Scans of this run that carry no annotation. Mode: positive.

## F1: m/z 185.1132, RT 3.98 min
ProductMz	Int.
111.047	99
136.947	91
147.114	65
167.117	38
169.097	82
171.060	33
181.130	90
185.114	1000

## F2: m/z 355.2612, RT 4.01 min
ProductMz	Int.
89.037	177
107.087	142
113.064	129
134.833	116
176.153	134
193.122	155
205.148	144
208.218	123
211.139	343
229.184	136
291.172	129
293.187	224
311.194	127
311.224	220
319.178	131
336.237	140
337.191	129
337.252	157
338.233	125
353.179	250
353.240	328
355.263	1000

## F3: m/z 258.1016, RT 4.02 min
ProductMz	Int.
105.035	329
106.042	155
115.086	97
151.036	80
160.993	233
163.042	133
163.076	992
164.077	756
165.084	147
170.118	77
173.053	85
179.013	105
197.008	340
209.058	87
215.020	483
226.034	84
233.038	129
239.131	169
240.131	315
241.133	98
255.046	89
258.099	1000

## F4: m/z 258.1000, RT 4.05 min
ProductMz	Int.
105.034	652
125.093	127
141.086	198
163.063	475
163.079	655
164.080	1000
178.955	165
179.007	188
181.000	170
183.136	167
191.061	145
196.986	125
197.011	308
198.141	135
200.991	165
209.071	132
215.021	193
233.035	127
239.106	130
239.163	190
240.122	383
243.115	127

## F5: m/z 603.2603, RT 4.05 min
ProductMz	Int.
261.110	250
262.112	47
365.029	21
365.135	1000
366.140	188
367.145	41
367.205	22

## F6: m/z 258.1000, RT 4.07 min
ProductMz	Int.
105.033	194
112.990	167
117.084	197
118.093	212
144.893	177
155.037	162
160.990	192
163.076	815
163.943	187
164.078	1000
170.119	384
173.050	199
197.015	334
209.063	242
215.022	885
239.129	219
240.130	865
240.194	469
241.118	224
241.198	222
255.047	199
258.103	369

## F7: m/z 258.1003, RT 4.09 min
ProductMz	Int.
105.033	761
106.036	141
117.090	246
152.101	128
160.988	416
163.073	1000
164.043	226
164.076	687
178.994	300
189.040	112
191.059	230
197.011	573
215.020	935
233.027	122
239.125	173
240.135	500
240.192	459
241.133	152
241.207	210
255.064	172
256.175	99
258.103	270

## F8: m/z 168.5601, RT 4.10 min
ProductMz	Int.
99.079	211
105.034	1000
106.032	88

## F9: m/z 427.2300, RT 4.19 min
ProductMz	Int.
93.064	267
123.115	480
125.089	252
158.123	307
171.111	327
181.121	292
183.177	267
185.132	322
237.046	292
239.123	252
251.103	277
254.130	257
258.209	252
265.206	272
283.194	307
310.176	277
339.232	262
351.162	356
425.167	411
425.203	634
425.246	1000
425.291	332

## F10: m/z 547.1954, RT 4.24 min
ProductMz	Int.
121.065	32
164.105	27
187.103	39
202.031	29
204.037	31
233.081	178
234.096	28
239.154	31
261.078	32
261.110	105
291.254	30
307.152	33
309.127	30
337.026	32
337.103	1000
338.104	268
377.248	31
475.211	28
499.283	28
526.331	27
541.911	37
545.233	41

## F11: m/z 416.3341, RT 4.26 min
ProductMz	Int.
88.100	278
141.120	290
175.106	553
189.111	545
227.123	729
230.214	1000
233.070	419
235.134	298
261.080	377
261.104	572
272.227	302
293.179	310
293.213	784
381.227	274
397.202	322
398.310	623
398.331	764
399.193	380
399.302	318
399.335	694
414.275	357
414.302	274

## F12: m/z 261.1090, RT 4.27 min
ProductMz	Int.
259.097	43
261.109	1000

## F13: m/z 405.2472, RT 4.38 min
ProductMz	Int.
125.095	102
137.046	140
141.132	111
149.073	114
163.079	297
169.115	90
171.099	100
180.086	100
231.123	100
233.282	124
237.112	99
274.224	185
315.194	157
335.199	95
385.228	102
386.222	99
387.243	405
388.236	169
388.276	106
389.145	100
403.276	141
405.249	1000

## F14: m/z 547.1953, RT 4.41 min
ProductMz	Int.
151.111	24
188.064	20
204.117	21
233.079	147
234.062	23
248.090	24
248.120	29
261.111	37
263.123	21
264.155	21
315.229	23
335.178	31
336.970	41
337.103	1000
338.059	35
338.106	283
339.123	32
363.203	25
367.217	27
544.393	23
545.346	66

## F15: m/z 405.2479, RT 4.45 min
ProductMz	Int.
133.001	196
165.102	125
173.062	238
189.073	149
208.110	125
225.086	188
227.130	151
235.110	245
243.100	159
246.218	204
274.217	167
293.108	138
331.180	151
337.074	128
369.246	170
387.227	462
388.295	506
389.231	138
389.292	279
390.240	157
403.201	269
405.244	1000

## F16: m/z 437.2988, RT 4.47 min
ProductMz	Int.
81.071	70
114.102	54
124.099	71
125.053	64
125.095	71
141.071	126
149.061	61
164.106	56
175.150	56
181.122	63
204.037	60
225.092	68
268.225	72
296.137	56
371.079	75
378.161	56
417.281	57
421.281	60
422.273	70
435.192	115
435.242	70
437.301	1000

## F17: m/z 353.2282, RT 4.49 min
ProductMz	Int.
124.116	26
143.058	39
158.079	34
181.089	32
205.127	32
210.151	50
211.097	35
225.115	32
226.124	27
238.139	26
250.169	38
273.167	26
287.198	28
295.215	37
317.209	32
334.206	43
345.152	27
351.066	30
351.095	50
351.209	572
351.282	45
353.227	1000

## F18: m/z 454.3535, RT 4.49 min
ProductMz	Int.
97.063	75
128.140	83
130.132	42
135.088	38
140.107	48
158.122	86
169.048	45
172.125	36
193.116	37
203.136	56
228.199	39
234.114	37
268.228	193
269.232	76
279.233	58
293.192	39
302.217	40
322.258	46
339.134	37
434.271	40
452.272	48
454.351	1000

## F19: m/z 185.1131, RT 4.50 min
ProductMz	Int.
184.121	147
184.155	115
185.112	1000

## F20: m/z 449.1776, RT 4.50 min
ProductMz	Int.
137.050	101
147.116	33
164.112	47
189.115	32
203.101	34
210.109	31
227.131	30
237.154	30
259.153	72
264.161	38
264.195	40
276.180	31
276.202	35
333.073	37
333.103	41
336.223	39
429.249	44
447.158	33
447.189	63
447.251	260
447.308	50
449.176	1000

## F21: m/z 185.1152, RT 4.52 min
ProductMz	Int.
110.061	115
121.095	92
141.959	102
159.969	98
166.128	96
169.106	62
177.018	98
185.112	1000

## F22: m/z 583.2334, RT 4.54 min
ProductMz	Int.
143.087	51
159.118	56
195.111	48
197.016	59
201.126	95
247.035	50
255.143	50
261.095	59
267.164	50
286.278	56
337.110	99
338.117	49
344.166	52
371.135	48
463.195	247
523.218	233
524.223	55
580.314	47
580.368	56
581.270	50
581.348	74
583.240	1000

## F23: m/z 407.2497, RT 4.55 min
ProductMz	Int.
97.066	106
105.074	102
115.088	97
194.143	104
238.133	106
247.136	106
251.117	120
254.118	116
255.114	97
257.052	99
278.153	122
280.115	104
295.130	102
310.207	99
369.271	113
371.250	161
387.249	101
389.252	245
405.168	200
405.247	231
405.321	260
407.246	1000

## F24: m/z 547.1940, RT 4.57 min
ProductMz	Int.
141.098	23
149.090	22
233.077	196
234.064	26
234.087	20
242.173	25
296.251	26
308.180	59
309.184	33
334.287	20
335.190	31
337.024	24
337.102	1000
338.105	118
339.106	40
349.167	29
393.241	27
528.329	24
529.329	30
545.338	41

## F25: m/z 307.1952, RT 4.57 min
ProductMz	Int.
97.102	292
105.028	312
113.062	307
130.070	231
153.132	251
161.086	352
163.114	292
165.094	302
173.094	296
173.135	276
180.145	276
192.102	236
197.133	352
255.170	312
288.168	261
288.197	437
290.248	266
291.191	1000
295.223	236
301.142	241
305.129	296
305.243	286

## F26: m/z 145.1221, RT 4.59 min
ProductMz	Int.
83.032	881
98.106	851
101.053	1000
103.075	776
104.082	761
109.105	612
117.084	388
122.020	881
127.097	806

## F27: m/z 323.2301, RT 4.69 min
ProductMz	Int.
149.056	70
165.138	115
173.141	93
183.092	148
207.120	101
222.122	73
236.161	81
249.031	68
262.180	75
265.253	86
277.259	81
280.223	72
288.184	68
289.233	129
290.207	75
299.155	68
304.242	89
305.225	174
305.254	118
306.136	68
306.198	78
323.233	1000

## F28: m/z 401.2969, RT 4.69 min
ProductMz	Int.
104.066	249
129.047	231
130.050	326
133.104	282
134.063	256
162.096	289
171.198	249
189.093	403
212.231	366
214.193	630
229.134	282
244.130	267
339.253	231
366.242	234
366.267	245
383.279	231
385.273	271
399.204	432
399.246	370
399.286	370
399.342	370
401.295	1000

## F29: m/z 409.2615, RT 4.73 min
ProductMz	Int.
107.090	65
113.026	104
114.024	66
121.037	70
126.055	89
131.045	65
168.121	94
223.144	86
233.142	63
238.184	77
239.210	81
274.182	69
319.195	65
355.189	68
391.248	161
392.335	65
393.247	69
407.161	74
407.223	186
407.255	205
407.296	72
409.260	1000

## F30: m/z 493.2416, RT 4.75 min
ProductMz	Int.
100.077	39
164.110	42
170.079	75
171.109	46
182.109	54
194.073	49
241.117	42
266.947	48
281.174	51
301.261	45
329.245	43
337.092	83
370.192	51
381.239	54
475.319	51
476.305	73
478.248	71
490.172	43
490.321	42
490.858	41
491.299	77
493.241	1000

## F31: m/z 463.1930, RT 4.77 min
ProductMz	Int.
139.094	40
152.107	29
168.042	26
168.067	66
169.073	154
170.080	412
171.080	38
185.137	35
208.042	27
233.066	34
275.176	28
277.195	47
277.218	60
280.183	39
347.094	47
364.216	67
365.211	84
415.243	37
432.269	108
433.273	27
461.259	64
463.192	1000

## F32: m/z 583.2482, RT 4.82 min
ProductMz	Int.
267.164	23
269.136	67
270.141	30
335.214	23
337.102	1000
337.230	143
338.108	251
338.234	35
339.117	34

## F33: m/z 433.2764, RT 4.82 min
ProductMz	Int.
135.119	19
136.053	43
137.046	420
138.050	15
139.051	26
171.108	18
185.118	42
189.110	33
198.145	13
260.172	13
261.220	17
278.169	70
279.155	22
279.232	27
280.224	12
284.160	12
414.264	13
415.272	50
431.195	24
431.224	21
431.296	16
433.281	1000

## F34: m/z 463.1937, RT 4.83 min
ProductMz	Int.
129.051	44
143.082	46
169.054	47
170.057	112
224.139	46
230.184	63
243.087	132
261.113	44
276.148	50
276.196	308
277.187	44
288.182	44
293.204	73
294.208	73
341.154	89
347.083	61
432.250	73
447.296	48
461.213	52
461.274	46
461.297	67
463.195	1000

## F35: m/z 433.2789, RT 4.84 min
ProductMz	Int.
107.088	31
127.111	26
136.068	38
137.046	382
138.048	73
139.054	22
151.146	19
161.053	19
195.097	19
232.237	18
233.217	21
261.221	24
262.224	26
273.155	19
278.174	110
279.207	37
291.179	18
312.930	20
415.269	123
417.272	23
431.245	43
433.278	1000

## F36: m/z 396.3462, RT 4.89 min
ProductMz	Int.
91.053	42
100.106	57
106.074	48
113.058	45
128.142	159
181.126	59
195.098	43
202.163	39
204.131	59
209.114	66
234.162	44
239.226	39
275.063	41
275.191	39
278.134	40
293.210	56
294.208	56
295.232	37
311.226	96
372.216	54
390.196	39
396.346	1000

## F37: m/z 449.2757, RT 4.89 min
ProductMz	Int.
137.034	122
153.009	115
153.037	222
156.141	111
171.133	118
198.117	131
250.185	149
287.154	108
318.179	183
318.213	154
335.201	125
387.208	134
410.287	109
413.176	109
429.191	115
429.274	183
430.280	129
431.260	183
447.230	167
447.259	262
447.313	131
449.269	1000

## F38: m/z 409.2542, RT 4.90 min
ProductMz	Int.
127.078	24
143.074	27
187.138	23
200.090	24
238.142	34
240.097	25
249.122	39
249.224	27
255.078	38
261.154	26
265.197	26
267.162	23
290.131	30
326.173	33
344.220	28
389.299	28
391.191	24
392.320	30
394.326	39
407.195	32
407.235	63
409.255	1000

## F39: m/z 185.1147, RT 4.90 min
ProductMz	Int.
84.950	184
109.108	103
139.097	162
144.141	166
170.056	209
185.113	1000

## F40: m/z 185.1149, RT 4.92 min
ProductMz	Int.
93.065	1000
128.078	757
163.143	600
167.094	957

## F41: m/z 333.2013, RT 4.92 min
ProductMz	Int.
91.054	31
93.075	45
95.084	34
111.117	29
122.072	40
125.048	37
127.100	29
133.098	32
145.101	32
149.060	625
150.055	32
151.030	32
156.097	31
175.093	30
179.107	32
219.068	35
233.099	47
251.224	32
279.229	101
297.244	29
331.209	48
333.201	1000

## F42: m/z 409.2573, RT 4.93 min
ProductMz	Int.
107.086	40
112.095	44
130.052	33
148.057	35
149.090	35
165.116	40
207.061	58
207.141	46
211.090	38
213.120	37
215.168	48
236.193	35
261.069	40
276.159	34
292.168	71
347.174	33
351.178	33
392.310	44
393.271	42
407.178	46
407.263	51
409.252	1000

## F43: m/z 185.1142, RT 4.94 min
ProductMz	Int.
93.072	139
109.070	81
161.797	55
162.129	28
163.030	40
167.095	109
185.114	1000

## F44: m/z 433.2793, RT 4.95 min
ProductMz	Int.
97.107	8
121.103	9
137.046	265
138.054	22
141.127	18
178.926	8
189.120	8
215.923	9
233.049	11
280.225	8
297.201	10
297.224	10
365.138	10
398.232	8
414.296	10
415.174	9
415.264	170
416.265	33
417.268	9
431.251	29
431.284	14
433.278	1000

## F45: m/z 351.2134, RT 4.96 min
ProductMz	Int.
85.104	36
151.154	35
157.089	39
175.145	68
189.115	28
211.087	33
221.120	41
253.079	42
259.147	40
262.122	33
291.204	55
292.242	29
294.135	44
296.204	29
297.249	28
303.100	36
305.176	41
313.125	29
333.289	37
335.201	40
349.190	93
351.212	1000

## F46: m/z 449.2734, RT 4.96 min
ProductMz	Int.
111.086	117
153.039	978
154.036	105
163.076	99
163.110	93
175.118	124
233.084	133
248.170	106
252.117	96
265.136	111
294.139	97
302.197	99
333.246	124
388.287	105
413.239	117
419.245	109
431.232	115
432.273	120
441.235	102
447.272	315
447.340	136
449.269	1000

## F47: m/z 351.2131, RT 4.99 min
ProductMz	Int.
106.026	83
109.102	71
133.090	76
149.057	78
168.989	66
180.099	80
181.131	80
196.154	66
234.145	66
236.147	68
239.093	69
242.858	71
263.202	65
264.244	76
294.237	86
305.168	85
317.218	71
331.261	90
345.205	69
349.157	198
349.195	334
351.211	1000

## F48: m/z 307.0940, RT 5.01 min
ProductMz	Int.
107.071	35
165.072	33
175.188	38
209.166	37
210.187	40
212.971	34
223.156	30
227.167	34
240.094	46
255.178	35
263.087	32
263.199	46
271.180	30
273.214	30
288.201	34
290.259	30
291.128	29
291.188	110
301.100	40
305.165	32
305.190	52
307.090	1000

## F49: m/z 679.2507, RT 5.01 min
ProductMz	Int.
335.220	61
336.216	34
337.105	415
338.101	92
363.161	25
365.136	1000
366.055	25
366.138	167
367.209	35

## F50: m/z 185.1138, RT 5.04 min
ProductMz	Int.
129.054	84
148.124	89
157.021	78
167.094	67
181.127	97
185.118	1000

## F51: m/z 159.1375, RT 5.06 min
ProductMz	Int.
89.063	479
103.069	281
106.980	93
117.090	190
139.018	146
141.091	95
153.955	143
159.140	1000

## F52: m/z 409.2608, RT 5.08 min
ProductMz	Int.
102.057	186
109.098	196
112.029	170
113.027	170
130.047	251
135.120	181
139.125	202
148.067	364
152.149	194
185.033	215
191.076	209
203.141	238
239.124	175
261.220	264
263.232	191
281.252	167
333.164	243
367.152	183
383.216	186
407.249	188
407.290	204
409.262	1000

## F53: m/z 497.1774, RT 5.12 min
ProductMz	Int.
120.081	31
129.051	35
172.134	31
185.110	31
201.994	57
217.031	27
233.074	80
261.104	141
277.062	110
277.100	28
291.191	29
295.230	40
309.206	27
335.223	43
337.105	60
351.272	28
375.145	28
381.089	41
494.353	41
495.238	32
495.270	36
497.174	1000

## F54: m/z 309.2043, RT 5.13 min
ProductMz	Int.
83.077	103
97.069	114
99.083	110
107.083	118
146.094	103
151.107	116
153.083	140
165.084	108
166.108	112
175.107	175
191.192	105
207.149	110
228.143	120
237.148	120
245.186	164
263.210	375
287.358	105
291.196	1000
292.183	201
293.194	140
307.152	189
307.173	160

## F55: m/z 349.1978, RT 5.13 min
ProductMz	Int.
91.044	161
95.085	142
123.081	102
125.097	103
137.017	135
150.020	113
155.107	120
163.075	136
197.154	98
203.087	114
203.113	114
215.099	111
215.130	102
233.091	103
261.107	236
263.113	109
273.068	114
313.126	124
332.195	269
347.198	212
347.265	138
349.195	1000

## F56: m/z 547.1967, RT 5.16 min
ProductMz	Int.
133.967	39
167.106	55
215.043	30
232.161	32
233.078	195
233.133	30
234.056	52
234.087	52
247.199	33
253.162	30
261.108	67
267.145	33
307.182	48
335.221	261
337.103	1000
337.226	44
338.101	176
339.249	32
340.095	30
545.277	36
545.333	56
545.392	36

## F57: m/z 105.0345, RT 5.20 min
ProductMz	Int.
104.994	209
105.036	1000
105.076	163
105.181	55

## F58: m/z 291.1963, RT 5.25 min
ProductMz	Int.
91.055	658
107.088	699
115.040	781
117.055	630
119.086	767
137.113	274
151.073	740
167.086	754
189.123	493
192.074	699
193.125	918
203.183	685
207.132	685
245.183	1000
263.062	617
263.185	795
266.187	534
273.123	740
274.161	671
275.199	877
289.140	589

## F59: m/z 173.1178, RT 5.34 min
ProductMz	Int.
91.053	101
95.083	82
97.064	172
102.062	183
109.104	700
112.042	108
133.058	142
137.093	98
147.004	87
154.133	105
155.093	89
155.111	213
160.013	130
173.115	1000

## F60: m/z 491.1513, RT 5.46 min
ProductMz	Int.
105.034	362
149.017	44
149.060	398
150.063	71
160.991	97
178.999	50
193.117	45
193.141	41
197.010	83
215.012	39
249.044	87
267.048	114
285.065	116
334.095	1000
335.096	161
335.163	46
345.056	42
371.078	130
389.090	192
475.100	376
476.099	94
489.325	52

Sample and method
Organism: Homo sapiens
MS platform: maXis
Study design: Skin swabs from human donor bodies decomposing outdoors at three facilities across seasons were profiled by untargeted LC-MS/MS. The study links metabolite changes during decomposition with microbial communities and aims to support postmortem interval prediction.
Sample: method: reverse phase C18, positive ESI, maXis II; material: skin swab; clinical group: deceased; treatment: decomposition of donor body outdoors; extract: 80% methanol
Title: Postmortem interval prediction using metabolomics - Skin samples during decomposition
